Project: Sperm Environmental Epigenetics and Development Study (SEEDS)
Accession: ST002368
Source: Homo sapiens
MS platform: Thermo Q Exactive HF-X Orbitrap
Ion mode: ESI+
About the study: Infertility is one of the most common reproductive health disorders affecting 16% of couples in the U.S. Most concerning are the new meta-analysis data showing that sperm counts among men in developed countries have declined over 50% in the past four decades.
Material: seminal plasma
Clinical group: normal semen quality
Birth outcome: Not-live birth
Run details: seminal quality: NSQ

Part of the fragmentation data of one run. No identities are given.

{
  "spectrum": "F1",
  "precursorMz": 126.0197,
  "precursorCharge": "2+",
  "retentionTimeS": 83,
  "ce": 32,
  "peak_list": [[56.050, 477], [56.965, 943], [57.034, 1201], [70.066, 569], [80.049, 2452], [81.034, 716], [81.045, 574], [82.066, 853], [84.044, 10000], [84.081, 730], [95.988, 701], [96.996, 594], [98.060, 1736], [98.993, 678], [99.044, 528], [104.993, 4664], [108.044, 5819], [109.029, 822], [113.998, 7890], [114.500, 497], [117.011, 794], [123.005, 707], [126.021, 1840], [134.942, 1162], [135.010, 571], [152.953, 1454], [159.049, 534], [170.964, 1300]]
}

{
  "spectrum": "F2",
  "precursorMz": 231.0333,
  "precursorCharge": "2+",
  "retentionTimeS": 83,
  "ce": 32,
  "peak_list": [[57.034, 1484], [96.995, 1140], [106.050, 1096], [126.017, 1044], [134.976, 1032], [135.008, 1633], [143.982, 1013], [151.968, 1732], [159.047, 10000], [160.049, 3306], [161.971, 1541], [170.976, 1776], [174.972, 2280], [177.058, 5874], [178.060, 3420], [182.993, 1160], [204.018, 2607], [205.037, 3677], [212.918, 1024], [214.043, 3098], [233.014, 1190], [246.903, 1382], [248.937, 950], [248.988, 5195], [251.026, 2581], [266.999, 4448], [284.918, 1140], [326.967, 1102]]
}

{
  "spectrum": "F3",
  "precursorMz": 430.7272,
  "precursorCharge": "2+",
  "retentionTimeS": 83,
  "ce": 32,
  "peak_list": [[72.081, 489], [84.045, 1105], [84.081, 5000], [101.072, 573], [102.055, 718], [124.040, 453], [129.102, 10000], [130.105, 413], [141.066, 1385], [159.076, 1598], [187.071, 782], [187.108, 1315], [195.113, 542], [204.134, 1887], [240.134, 1578], [315.163, 582], [337.694, 1090], [357.014, 1060], [377.067, 430], [394.094, 558], [395.080, 1425], [412.112, 815], [413.027, 1182], [422.215, 699], [430.727, 8579], [529.263, 626], [546.289, 627]]
}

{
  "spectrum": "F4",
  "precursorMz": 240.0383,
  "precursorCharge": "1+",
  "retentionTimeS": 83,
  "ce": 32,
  "peak_list": [[57.033, 525], [78.984, 774], [83.049, 964], [84.053, 520], [96.995, 1386], [131.117, 617], [132.120, 683], [135.011, 2089], [151.968, 655], [159.047, 10000], [159.077, 466], [160.049, 837], [161.970, 795], [168.926, 1202], [170.976, 849], [174.972, 867], [175.972, 1347], [177.058, 8422], [178.060, 804], [182.994, 476], [192.961, 1352], [194.942, 808], [195.073, 501], [196.076, 1276], [204.019, 1144], [213.024, 1118], [218.977, 477], [224.951, 952]]
}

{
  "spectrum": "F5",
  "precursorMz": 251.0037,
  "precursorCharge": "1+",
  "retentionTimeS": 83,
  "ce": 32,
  "peak_list": [[70.065, 1268], [156.962, 697], [158.979, 4004], [159.048, 447], [174.972, 799], [176.989, 3147], [194.977, 700], [195.006, 417], [212.987, 1430], [215.005, 3036], [220.994, 626], [233.016, 10000], [239.004, 647]]
}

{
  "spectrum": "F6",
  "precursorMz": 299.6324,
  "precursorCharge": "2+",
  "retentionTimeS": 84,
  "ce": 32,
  "peak_list": [[70.029, 628], [70.065, 10000], [73.047, 615], [87.055, 764], [88.039, 2056], [112.087, 831], [116.071, 3184], [196.061, 714], [235.014, 841], [248.988, 458], [253.024, 2380], [265.020, 1624], [266.021, 469], [267.000, 1439], [271.035, 515], [281.051, 9162], [282.052, 2693], [283.035, 4139], [284.034, 1033], [285.027, 1427], [302.059, 1806], [352.128, 509], [369.155, 589], [466.168, 580], [467.151, 552], [483.198, 459], [484.180, 593], [501.208, 916]]
}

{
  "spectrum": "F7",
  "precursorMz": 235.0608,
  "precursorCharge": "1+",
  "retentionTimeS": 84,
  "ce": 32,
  "peak_list": [[61.925, 74], [167.830, 78], [217.050, 281], [235.061, 10000]]
}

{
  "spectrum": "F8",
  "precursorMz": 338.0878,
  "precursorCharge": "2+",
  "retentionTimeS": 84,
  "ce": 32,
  "peak_list": [[88.039, 475], [110.072, 706], [126.017, 807], [134.976, 673], [135.012, 802], [153.985, 418], [159.047, 3049], [175.006, 505], [177.024, 611], [177.058, 931], [184.012, 726], [196.032, 989], [205.037, 4126], [205.538, 966], [214.042, 9526], [214.542, 1470], [215.004, 1138], [223.047, 10000], [223.549, 2275], [232.053, 5361], [232.554, 1085], [233.014, 2108], [251.025, 1217], [264.061, 1936]]
}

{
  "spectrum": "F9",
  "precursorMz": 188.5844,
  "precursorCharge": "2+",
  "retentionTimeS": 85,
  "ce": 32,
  "peak_list": [[91.054, 874], [107.049, 1145], [110.071, 5681], [116.071, 4734], [117.074, 6409], [119.049, 1632], [122.072, 2658], [136.076, 10000], [137.079, 454], [140.967, 2065], [150.065, 1245], [156.962, 2639], [158.977, 1503], [165.054, 679], [166.058, 415], [167.093, 3727], [170.978, 3164], [174.972, 3972], [178.061, 2809], [195.088, 3346], [301.128, 444], [319.139, 686]]
}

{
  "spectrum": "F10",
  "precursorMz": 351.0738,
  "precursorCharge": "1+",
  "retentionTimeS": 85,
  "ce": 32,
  "peak_list": [[135.011, 782], [159.047, 10000], [177.058, 4983], [243.068, 601], [261.078, 606], [333.066, 470]]
}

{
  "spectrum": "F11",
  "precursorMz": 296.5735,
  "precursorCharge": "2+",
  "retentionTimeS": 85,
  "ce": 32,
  "peak_list": [[158.978, 486], [214.042, 830], [215.004, 1553], [223.047, 739], [233.015, 4663], [251.026, 8721], [265.019, 1140], [266.998, 404], [269.036, 1700], [281.051, 3550], [283.030, 1170], [299.061, 10000]]
}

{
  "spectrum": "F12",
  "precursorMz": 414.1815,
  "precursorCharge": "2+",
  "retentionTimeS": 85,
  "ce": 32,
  "peak_list": [[70.065, 5015], [87.056, 1565], [88.040, 1652], [116.071, 3552], [168.925, 3135], [183.913, 5483], [185.928, 2012], [186.937, 1334], [191.955, 1332], [196.922, 1694], [209.928, 3779], [209.967, 1987], [231.986, 1443], [235.982, 2037], [248.989, 1357], [249.996, 10000], [265.990, 5039], [268.006, 5796], [284.001, 6182], [306.022, 1812], [308.147, 2939], [332.002, 1765], [359.008, 2722], [378.006, 1383], [396.088, 4666], [414.179, 1509], [501.219, 2031], [511.225, 1570]]
}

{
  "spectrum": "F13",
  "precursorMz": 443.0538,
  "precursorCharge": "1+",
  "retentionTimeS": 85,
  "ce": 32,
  "peak_list": [[158.978, 510], [176.990, 637], [215.005, 1511], [233.015, 4949], [248.988, 715], [251.026, 10000], [266.998, 873], [269.038, 2476], [294.976, 431], [351.000, 629], [369.006, 516], [407.028, 3716], [425.036, 2917], [443.052, 1029]]
}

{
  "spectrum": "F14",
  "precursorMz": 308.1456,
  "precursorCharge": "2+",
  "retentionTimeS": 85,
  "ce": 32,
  "peak_list": [[70.029, 734], [70.065, 10000], [87.055, 2686], [88.039, 2559], [112.087, 736], [116.071, 5854], [196.061, 782], [251.104, 532], [255.109, 543], [270.114, 685], [272.134, 499], [278.628, 467], [282.606, 694], [291.119, 895], [327.140, 576], [352.125, 986], [369.147, 578], [386.203, 895], [424.165, 461], [441.182, 629], [442.169, 947], [466.168, 893], [467.157, 1172], [483.191, 479], [484.188, 528], [500.226, 630], [501.225, 1786], [511.225, 862]]
}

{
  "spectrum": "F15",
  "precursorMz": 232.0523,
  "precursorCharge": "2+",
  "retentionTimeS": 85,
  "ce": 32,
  "peak_list": [[117.011, 856], [125.972, 1161], [126.016, 2048], [134.977, 2512], [135.013, 1930], [140.002, 1591], [143.983, 1172], [147.983, 745], [153.985, 874], [156.001, 865], [158.980, 1277], [159.047, 7114], [160.049, 883], [162.990, 1075], [167.996, 3652], [177.023, 1178], [177.059, 2053], [184.012, 2216], [186.006, 2159], [193.018, 1456], [196.030, 1504], [205.037, 10000], [205.538, 1945], [214.042, 9653], [214.544, 1965], [215.005, 2389], [223.046, 2117], [251.026, 4583]]
}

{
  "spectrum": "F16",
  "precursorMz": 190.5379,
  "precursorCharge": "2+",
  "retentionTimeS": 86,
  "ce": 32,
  "peak_list": [[61.040, 529], [84.045, 5928], [98.096, 572], [102.055, 717], [104.993, 485], [111.010, 513], [117.011, 586], [126.017, 2341], [130.050, 10000], [130.072, 465], [131.017, 980], [131.052, 456], [135.023, 1362], [144.102, 2820], [144.959, 1963], [158.979, 1506], [159.047, 9731], [159.077, 459], [162.969, 1100], [172.097, 457], [176.990, 1248], [177.058, 1215], [215.005, 1609], [233.016, 5322], [234.021, 454], [251.026, 5918], [252.028, 461], [269.037, 520]]
}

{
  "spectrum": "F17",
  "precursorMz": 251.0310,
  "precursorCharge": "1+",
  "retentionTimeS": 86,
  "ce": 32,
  "peak_list": [[70.066, 744], [88.040, 455], [158.979, 4140], [176.989, 4619], [195.001, 1730], [215.004, 2145], [233.015, 10000]]
}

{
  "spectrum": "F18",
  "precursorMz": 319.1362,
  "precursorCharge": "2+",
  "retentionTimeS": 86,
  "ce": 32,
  "peak_list": [[70.065, 775], [84.045, 414], [84.080, 670], [110.071, 7744], [112.087, 493], [129.102, 510], [136.076, 638], [156.077, 1956], [159.047, 635], [177.059, 506], [218.868, 656], [223.050, 400], [227.065, 388], [251.025, 374], [254.127, 336], [262.159, 493], [270.608, 502], [273.134, 332], [289.162, 479], [297.677, 2405], [301.132, 1036], [319.139, 10000], [336.934, 351], [386.202, 884], [518.232, 688], [615.286, 2798], [616.288, 596]]
}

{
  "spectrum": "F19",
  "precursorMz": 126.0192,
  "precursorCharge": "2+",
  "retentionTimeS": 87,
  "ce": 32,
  "peak_list": [[53.039, 617], [56.050, 592], [56.965, 723], [57.034, 734], [70.065, 576], [80.049, 2185], [81.034, 722], [81.044, 494], [82.066, 908], [84.044, 10000], [84.081, 891], [95.988, 721], [98.060, 2081], [98.993, 590], [99.044, 655], [104.993, 3940], [108.045, 6812], [109.028, 1453], [113.019, 552], [113.998, 5308], [114.500, 636], [117.012, 567], [123.005, 677], [126.020, 1429], [130.983, 735], [134.943, 897], [152.952, 1289], [170.965, 869]]
}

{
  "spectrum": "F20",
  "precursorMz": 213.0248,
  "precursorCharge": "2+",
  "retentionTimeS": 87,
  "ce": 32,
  "peak_list": [[95.013, 1129], [104.993, 1068], [110.071, 1227], [113.999, 1560], [117.011, 1578], [126.017, 10000], [126.518, 975], [135.022, 8931], [135.523, 843], [159.047, 820], [174.972, 1309], [177.059, 682], [195.016, 534], [196.059, 749], [230.980, 488]]
}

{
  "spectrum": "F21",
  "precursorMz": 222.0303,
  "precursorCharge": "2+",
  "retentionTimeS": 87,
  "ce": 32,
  "peak_list": [[84.044, 452], [104.993, 524], [113.998, 845], [117.011, 1362], [126.017, 10000], [126.054, 2169], [126.518, 947], [135.022, 8101], [135.523, 736], [138.055, 3345], [144.065, 1348], [161.962, 545], [166.113, 417], [168.027, 594], [168.065, 975], [181.017, 1644], [186.075, 855], [190.022, 2024], [204.086, 956], [225.043, 2439], [251.028, 599]]
}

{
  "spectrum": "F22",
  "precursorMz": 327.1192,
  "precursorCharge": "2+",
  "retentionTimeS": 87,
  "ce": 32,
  "peak_list": [[70.065, 2942], [84.044, 1986], [84.081, 1154], [88.039, 2139], [98.985, 1003], [110.072, 2874], [112.087, 950], [129.103, 850], [130.051, 754], [182.057, 951], [195.079, 692], [212.074, 2345], [247.594, 703], [251.034, 2095], [254.125, 4106], [260.582, 2295], [269.043, 3613], [269.590, 1875], [278.593, 1191], [285.054, 1354], [295.787, 884], [303.059, 689], [309.604, 864], [318.114, 10000], [318.615, 3235], [327.121, 8203], [385.197, 1370], [403.212, 894]]
}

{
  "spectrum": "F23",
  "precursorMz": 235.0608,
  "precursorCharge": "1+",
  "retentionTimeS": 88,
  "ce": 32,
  "peak_list": [[61.016, 83], [78.909, 79], [113.952, 99], [217.051, 441], [235.061, 10000]]
}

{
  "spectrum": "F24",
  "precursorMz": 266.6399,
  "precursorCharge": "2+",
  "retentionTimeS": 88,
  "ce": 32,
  "peak_list": [[55.055, 1052], [70.065, 1082], [72.081, 10000], [84.045, 1873], [102.055, 1742], [112.087, 712], [130.050, 1190], [148.061, 1013], [157.108, 839], [168.925, 516], [185.103, 443], [194.941, 667], [230.977, 575], [239.150, 3069], [241.082, 644], [241.127, 764], [248.988, 4497], [256.177, 1228], [259.092, 952], [286.151, 475], [304.161, 536], [357.225, 573], [385.220, 787], [397.185, 435], [415.193, 1187], [416.184, 722], [433.204, 4961], [434.205, 837]]
}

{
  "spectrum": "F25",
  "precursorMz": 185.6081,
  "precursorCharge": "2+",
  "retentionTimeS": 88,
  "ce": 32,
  "peak_list": [[56.050, 2415], [58.065, 981], [74.060, 3723], [84.044, 2212], [86.096, 679], [110.071, 3650], [126.055, 2107], [138.054, 740], [144.066, 533], [156.077, 10000], [157.080, 554], [166.061, 521], [249.135, 787], [251.150, 989], [269.161, 1703]]
}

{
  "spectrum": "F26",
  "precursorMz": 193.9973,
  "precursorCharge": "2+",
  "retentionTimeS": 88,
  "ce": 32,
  "peak_list": [[58.066, 1959], [58.652, 1412], [72.937, 1941], [84.960, 1469], [89.940, 1737], [90.948, 2322], [105.935, 1583], [106.990, 1983], [115.995, 10000], [125.000, 7779], [129.989, 1816], [130.022, 2493], [135.044, 7362], [135.092, 1324], [135.947, 1588], [139.004, 3350], [140.006, 1566], [147.967, 1902], [149.001, 2174], [149.061, 1622], [149.962, 2315], [165.977, 1209], [175.985, 1439], [179.958, 1760], [184.992, 1512], [212.973, 1901], [230.984, 2911]]
}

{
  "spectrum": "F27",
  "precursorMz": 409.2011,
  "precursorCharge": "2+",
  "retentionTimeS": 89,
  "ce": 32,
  "peak_list": [[75.055, 4353], [84.044, 1484], [84.081, 3223], [110.071, 8467], [129.068, 2035], [129.102, 6558], [136.076, 3257], [141.066, 1124], [152.034, 1101], [165.055, 906], [169.061, 3313], [182.081, 1294], [186.087, 2754], [240.134, 1028], [296.156, 860], [304.667, 2100], [316.659, 867], [318.664, 1527], [319.060, 1135], [319.143, 2798], [323.145, 792], [327.668, 867], [372.181, 768], [391.681, 1030], [400.688, 1705], [409.201, 10000], [504.222, 2003], [632.315, 1573]]
}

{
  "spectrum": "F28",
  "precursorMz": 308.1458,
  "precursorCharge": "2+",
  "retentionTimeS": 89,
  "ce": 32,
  "peak_list": [[70.029, 1248], [70.065, 10000], [87.055, 4507], [88.039, 2908], [99.009, 540], [112.087, 921], [116.071, 6475], [185.055, 1896], [196.060, 665], [226.129, 786], [251.109, 729], [254.127, 544], [255.111, 533], [270.115, 800], [278.628, 553], [282.608, 864], [291.118, 707], [308.150, 493], [327.139, 846], [386.213, 3340], [441.183, 1477], [442.167, 1625], [466.169, 1251], [467.163, 849], [483.209, 881], [484.181, 581], [501.231, 2290], [511.229, 980]]
}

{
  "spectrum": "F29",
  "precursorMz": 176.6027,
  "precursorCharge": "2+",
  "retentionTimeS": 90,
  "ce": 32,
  "peak_list": [[78.985, 2546], [96.995, 2107], [110.072, 414], [131.017, 861], [135.011, 4243], [147.048, 483], [156.078, 640], [159.047, 10000]]
}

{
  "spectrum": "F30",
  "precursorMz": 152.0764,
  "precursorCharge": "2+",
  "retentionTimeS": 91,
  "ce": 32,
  "peak_list": [[110.035, 7946], [110.071, 2228], [120.081, 2812], [122.558, 704], [124.051, 535], [128.046, 1049], [136.014, 2820], [154.025, 10000], [156.077, 1281]]
}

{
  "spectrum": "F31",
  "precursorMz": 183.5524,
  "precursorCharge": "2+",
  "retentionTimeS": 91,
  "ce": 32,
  "peak_list": [[69.034, 673], [84.044, 449], [91.054, 558], [107.048, 1682], [118.942, 531], [119.049, 1127], [124.007, 1008], [136.076, 10000], [137.079, 1209], [140.002, 473], [142.017, 1995], [144.040, 689], [147.044, 498], [150.965, 565], [152.037, 1846], [153.043, 1230], [157.028, 1169], [161.042, 1879], [161.540, 494], [167.997, 513], [168.973, 454], [170.054, 836], [174.547, 1466], [175.040, 1122], [183.552, 1875], [201.922, 789], [203.034, 5137], [221.044, 900]]
}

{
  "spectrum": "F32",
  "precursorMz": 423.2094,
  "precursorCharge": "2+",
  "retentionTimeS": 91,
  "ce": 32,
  "peak_list": [[70.065, 484], [84.044, 649], [84.080, 2179], [87.055, 1236], [88.040, 442], [106.050, 406], [112.087, 378], [129.102, 2444], [203.067, 800], [209.092, 699], [220.094, 651], [251.115, 528], [268.139, 1343], [361.679, 598], [362.174, 1475], [369.190, 387], [370.688, 942], [371.186, 542], [379.693, 875], [397.188, 443], [405.690, 771], [414.209, 746], [414.698, 1763], [423.210, 10000], [470.232, 538], [498.242, 471], [515.246, 1072], [626.327, 1377]]
}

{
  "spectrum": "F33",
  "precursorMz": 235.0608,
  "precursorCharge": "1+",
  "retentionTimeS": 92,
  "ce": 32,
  "peak_list": [[94.964, 51], [110.071, 76], [217.050, 388], [235.061, 10000]]
}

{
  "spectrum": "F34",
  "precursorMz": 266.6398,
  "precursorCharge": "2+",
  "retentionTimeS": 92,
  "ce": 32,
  "peak_list": [[70.065, 1530], [72.081, 4768], [84.044, 1907], [94.065, 1263], [102.055, 1455], [110.071, 1135], [128.054, 748], [136.076, 860], [153.041, 741], [163.087, 1277], [168.927, 1492], [174.059, 5376], [183.112, 1000], [183.913, 731], [191.082, 1594], [192.962, 1157], [194.942, 1442], [208.109, 2050], [218.977, 712], [224.966, 1215], [239.154, 1431], [242.979, 890], [247.993, 862], [248.988, 10000], [249.088, 820], [285.006, 994], [415.196, 681], [433.203, 1826]]
}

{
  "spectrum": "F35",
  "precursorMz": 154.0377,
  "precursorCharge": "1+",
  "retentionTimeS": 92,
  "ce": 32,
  "peak_list": [[110.035, 3349], [111.039, 9545], [136.014, 5550], [137.017, 10000]]
}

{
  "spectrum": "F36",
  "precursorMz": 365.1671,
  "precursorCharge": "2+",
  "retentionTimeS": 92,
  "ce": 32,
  "peak_list": [[70.029, 995], [70.065, 10000], [87.055, 4441], [88.039, 2372], [98.024, 1133], [112.087, 864], [116.071, 6489], [142.061, 609], [167.046, 637], [184.071, 1132], [195.040, 593], [196.061, 708], [212.067, 803], [229.095, 531], [255.108, 532], [291.107, 662], [308.132, 671], [318.622, 945], [327.144, 544], [339.627, 778], [347.042, 1422], [348.142, 1602], [356.651, 698], [386.215, 1099], [501.241, 1748], [581.210, 682], [598.237, 618], [615.266, 970]]
}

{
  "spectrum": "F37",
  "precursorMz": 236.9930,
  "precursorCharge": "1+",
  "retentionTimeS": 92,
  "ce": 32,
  "peak_list": [[56.965, 530], [84.960, 4331], [132.988, 428], [190.988, 893], [208.998, 4500], [223.064, 1703], [227.009, 10000], [236.995, 3921]]
}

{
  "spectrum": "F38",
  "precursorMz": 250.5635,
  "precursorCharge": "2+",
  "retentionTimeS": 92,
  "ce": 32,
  "peak_list": [[60.081, 1580], [70.065, 859], [85.028, 10000], [86.032, 3878], [87.033, 5011], [103.039, 1351], [104.042, 666], [105.044, 1048], [136.076, 1136], [144.103, 493], [147.054, 881], [153.041, 2604], [186.023, 2679], [190.079, 964], [191.081, 3931], [204.032, 999], [206.981, 466], [222.976, 1473], [233.019, 948], [240.985, 1036]]
}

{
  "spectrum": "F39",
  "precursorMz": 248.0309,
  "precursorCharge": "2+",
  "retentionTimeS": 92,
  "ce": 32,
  "peak_list": [[60.081, 1295], [85.028, 10000], [87.044, 594], [103.039, 1756], [144.102, 419], [145.050, 624], [189.076, 2075]]
}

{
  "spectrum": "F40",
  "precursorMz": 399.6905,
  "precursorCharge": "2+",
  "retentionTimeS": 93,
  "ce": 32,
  "peak_list": [[70.065, 654], [72.081, 948], [84.044, 1371], [102.055, 1558], [110.071, 8594], [111.074, 370], [112.088, 742], [115.087, 468], [156.077, 5732], [183.113, 1814], [201.123, 1127], [211.109, 389], [239.149, 465], [241.130, 701], [267.109, 491], [285.121, 394], [335.171, 1084], [367.683, 754], [368.185, 450], [376.692, 403], [385.218, 606], [390.685, 3923], [391.186, 1854], [399.691, 10000], [486.263, 414], [514.258, 635], [615.305, 502], [643.304, 807]]
}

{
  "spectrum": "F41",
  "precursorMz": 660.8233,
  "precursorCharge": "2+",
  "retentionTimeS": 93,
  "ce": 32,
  "peak_list": [[105.066, 1490], [129.102, 1884], [130.050, 434], [147.077, 491], [164.035, 172], [181.061, 443], [186.124, 424], [199.072, 407], [203.103, 247], [213.086, 149], [216.098, 1371], [217.079, 247], [231.098, 276], [234.109, 694], [240.136, 350], [317.148, 232], [362.203, 163], [419.227, 399], [553.272, 277], [587.787, 249], [618.322, 280], [651.818, 443], [652.317, 405], [660.824, 10000], [746.421, 236], [875.462, 162], [1004.486, 151], [1105.556, 297]]
}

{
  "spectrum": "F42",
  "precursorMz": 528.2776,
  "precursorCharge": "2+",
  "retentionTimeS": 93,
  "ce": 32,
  "peak_list": [[84.044, 1216], [84.081, 2156], [102.055, 674], [110.071, 2607], [129.102, 7393], [130.050, 1261], [147.076, 1626], [186.124, 893], [195.086, 1307], [217.083, 519], [231.098, 401], [234.108, 1511], [240.136, 521], [251.151, 443], [323.182, 726], [362.207, 411], [399.234, 1041], [419.225, 1512], [464.253, 495], [482.265, 753], [510.761, 396], [519.273, 6372], [519.771, 2759], [528.278, 10000], [556.286, 1925], [557.287, 392], [591.326, 403], [619.323, 420]]
}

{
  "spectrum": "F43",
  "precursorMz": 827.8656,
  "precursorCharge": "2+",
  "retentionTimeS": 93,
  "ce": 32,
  "peak_list": [[129.102, 1075], [167.093, 199], [178.061, 150], [181.063, 277], [195.087, 506], [209.094, 285], [216.099, 667], [225.105, 150], [226.120, 274], [243.148, 193], [244.092, 275], [266.161, 170], [331.129, 289], [337.149, 164], [365.183, 165], [709.829, 499], [710.323, 301], [725.279, 201], [766.336, 316], [766.837, 198], [775.347, 617], [775.829, 368], [776.330, 172], [818.861, 286], [819.360, 523], [819.864, 212], [827.862, 10000], [919.363, 195]]
}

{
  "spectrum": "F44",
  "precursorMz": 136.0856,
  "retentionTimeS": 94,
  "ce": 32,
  "peak_list": [[91.054, 10000], [119.049, 6968]]
}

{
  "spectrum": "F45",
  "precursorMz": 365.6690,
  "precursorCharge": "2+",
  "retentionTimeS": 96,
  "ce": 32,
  "peak_list": [[70.029, 981], [70.065, 10000], [87.055, 4880], [88.040, 2129], [98.023, 1190], [112.087, 787], [116.071, 6895], [167.045, 577], [184.071, 1212], [195.041, 543], [196.061, 895], [212.067, 860], [229.092, 545], [255.109, 798], [299.613, 490], [308.132, 602], [318.624, 573], [327.138, 564], [339.628, 692], [348.140, 1655], [348.644, 685], [386.214, 945], [501.236, 1698], [580.208, 653], [581.201, 623], [598.230, 680], [614.263, 607], [615.279, 1219]]
}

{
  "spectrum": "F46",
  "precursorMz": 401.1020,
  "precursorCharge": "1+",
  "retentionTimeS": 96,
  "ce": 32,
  "peak_list": [[56.965, 1099], [147.984, 1355], [165.994, 1875], [184.004, 820], [192.034, 1248], [194.050, 595], [206.013, 592], [220.028, 2247], [224.024, 511], [238.039, 10000], [256.049, 4636], [356.081, 842], [383.090, 532], [401.102, 8799]]
}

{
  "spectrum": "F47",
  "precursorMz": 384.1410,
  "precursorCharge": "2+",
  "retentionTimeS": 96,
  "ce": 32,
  "peak_list": [[70.065, 1938], [140.082, 651], [195.079, 1029], [212.069, 479], [251.035, 621], [254.125, 3992], [260.583, 561], [261.080, 442], [267.039, 1544], [268.026, 634], [269.042, 576], [269.096, 1454], [269.590, 1053], [284.067, 3325], [309.599, 780], [310.086, 561], [318.596, 805], [326.612, 1160], [327.105, 687], [335.617, 886], [366.626, 1030], [367.124, 566], [375.135, 6294], [375.633, 2449], [381.081, 671], [384.141, 10000], [399.091, 512], [466.208, 576]]
}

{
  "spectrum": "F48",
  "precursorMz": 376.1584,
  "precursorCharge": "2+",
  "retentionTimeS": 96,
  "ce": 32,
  "peak_list": [[70.065, 765], [87.055, 338], [112.087, 255], [116.071, 346], [136.076, 637], [165.055, 790], [182.081, 1429], [184.073, 179], [195.080, 288], [196.062, 197], [238.039, 529], [254.126, 180], [255.114, 182], [256.051, 326], [261.107, 191], [272.136, 177], [294.117, 196], [318.621, 233], [319.119, 183], [327.631, 1426], [328.133, 383], [366.100, 356], [367.644, 692], [376.158, 10000], [386.214, 518], [632.267, 288], [729.324, 510], [749.685, 173]]
}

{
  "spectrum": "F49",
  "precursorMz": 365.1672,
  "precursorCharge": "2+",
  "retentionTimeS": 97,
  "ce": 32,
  "peak_list": [[70.030, 774], [70.065, 10000], [87.055, 4426], [88.040, 1996], [98.024, 1157], [112.088, 756], [116.071, 7261], [167.046, 508], [184.071, 1381], [196.061, 709], [212.067, 1116], [255.111, 671], [291.106, 685], [308.134, 647], [318.622, 790], [339.140, 526], [339.626, 1365], [348.139, 1743], [356.657, 853], [386.214, 1123], [466.175, 519], [501.233, 1947], [539.192, 555], [581.209, 696], [597.241, 712], [598.238, 732], [614.263, 825], [615.269, 1232]]
}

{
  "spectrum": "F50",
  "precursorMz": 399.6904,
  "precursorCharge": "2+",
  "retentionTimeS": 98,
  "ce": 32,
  "peak_list": [[70.065, 574], [72.081, 1077], [84.044, 1528], [102.055, 1327], [110.071, 8472], [112.088, 769], [115.087, 619], [156.077, 5649], [183.113, 1989], [201.123, 1103], [211.108, 518], [221.104, 399], [239.152, 482], [241.129, 689], [249.098, 553], [267.109, 494], [285.121, 370], [335.170, 1709], [367.682, 608], [376.686, 668], [385.221, 626], [390.686, 4082], [391.184, 1582], [399.691, 10000], [486.266, 533], [514.252, 638], [615.306, 644], [643.303, 685]]
}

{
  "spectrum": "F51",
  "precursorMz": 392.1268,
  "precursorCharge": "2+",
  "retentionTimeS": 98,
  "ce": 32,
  "peak_list": [[70.065, 5669], [87.055, 4810], [112.087, 1952], [116.071, 3474], [149.023, 2299], [152.069, 2418], [182.081, 1466], [196.061, 3501], [254.013, 1412], [254.125, 3645], [255.017, 1517], [268.569, 1733], [277.077, 1849], [277.575, 3208], [285.582, 2095], [286.089, 3171], [308.042, 2089], [320.598, 1937], [321.105, 1240], [326.080, 2722], [334.596, 4636], [335.099, 2205], [343.597, 2162], [374.608, 1249], [383.124, 2422], [383.620, 2661], [392.126, 10000], [398.034, 1249]]
}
